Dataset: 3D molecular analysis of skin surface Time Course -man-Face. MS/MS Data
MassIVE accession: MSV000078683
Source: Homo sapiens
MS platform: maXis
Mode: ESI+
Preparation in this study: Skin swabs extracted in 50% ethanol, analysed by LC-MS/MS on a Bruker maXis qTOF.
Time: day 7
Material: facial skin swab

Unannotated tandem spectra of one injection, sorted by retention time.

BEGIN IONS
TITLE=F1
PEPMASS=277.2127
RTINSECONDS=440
111.125 176
131.088 152
197.042 52
201.959 200
202.058 132
234.206 60
251.922 124
261.234 136
272.115 136
274.711 128
277.215 999
END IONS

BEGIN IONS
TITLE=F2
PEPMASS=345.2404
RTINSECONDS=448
176.220 142
235.240 94
238.899 105
241.116 111
263.232 88
273.176 94
276.747 85
281.165 128
287.197 159
299.206 88
307.177 170
317.206 97
333.315 119
345.238 999
END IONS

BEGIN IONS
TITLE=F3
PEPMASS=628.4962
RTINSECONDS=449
204.888 437
255.221 416
323.258 510
325.216 385
363.242 427
383.434 479
387.259 489
409.342 520
569.476 406
607.694 635
612.537 520
621.862 364
625.341 395
628.496 999
END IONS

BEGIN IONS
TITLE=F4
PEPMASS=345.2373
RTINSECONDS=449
116.071 138
151.100 145
192.990 173
231.195 126
240.177 138
259.217 160
271.262 132
287.192 204
307.209 132
327.292 330
340.920 154
343.170 141
343.722 160
345.239 999
END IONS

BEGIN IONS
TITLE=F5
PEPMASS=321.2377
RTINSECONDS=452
100.111 101
127.137 245
167.143 230
175.154 226
184.884 149
199.165 173
225.187 221
227.193 192
258.209 197
277.212 144
281.185 115
319.148 139
319.221 365
321.239 999
END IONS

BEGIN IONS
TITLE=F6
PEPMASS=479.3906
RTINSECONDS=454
133.080 735
158.068 999
237.139 697
267.212 961
331.671 754
367.262 660
388.011 905
411.208 773
413.307 924
425.275 773
432.310 867
435.211 791
461.365 754
479.392 867
END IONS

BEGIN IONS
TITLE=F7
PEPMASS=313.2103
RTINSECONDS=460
97.045 60
123.964 89
133.103 79
196.972 35
197.087 65
222.235 47
229.018 59
234.234 74
235.088 86
238.961 62
252.231 60
311.258 134
311.336 47
313.211 999
END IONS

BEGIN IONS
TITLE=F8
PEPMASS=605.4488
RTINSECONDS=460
185.006 200
305.902 237
313.221 279
321.236 181
325.028 205
325.211 999
326.212 660
424.270 205
494.194 181
539.369 172
581.614 181
592.377 223
602.383 223
603.432 530
END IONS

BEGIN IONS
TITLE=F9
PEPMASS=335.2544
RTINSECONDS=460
137.133 226
152.889 206
161.983 105
193.089 291
208.172 171
235.140 156
254.293 221
280.052 125
319.195 201
321.318 221
333.239 156
335.252 999
END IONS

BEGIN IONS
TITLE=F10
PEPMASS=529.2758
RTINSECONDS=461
142.946 174
220.183 160
244.133 174
285.800 139
313.214 167
405.077 160
410.349 206
425.322 185
431.272 164
461.183 228
487.390 160
492.810 185
505.142 192
529.282 999
END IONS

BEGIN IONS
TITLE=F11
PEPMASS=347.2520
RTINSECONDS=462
121.104 55
195.133 66
223.105 57
236.803 43
277.145 49
287.174 62
306.282 66
311.922 43
312.809 62
318.175 44
327.296 82
345.107 68
345.239 44
347.256 999
END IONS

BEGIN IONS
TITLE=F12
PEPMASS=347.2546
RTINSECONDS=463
151.151 62
170.963 41
189.051 45
237.146 39
283.792 40
287.235 44
297.681 57
301.215 70
306.286 45
307.277 40
313.211 44
327.218 44
345.240 177
347.257 999
END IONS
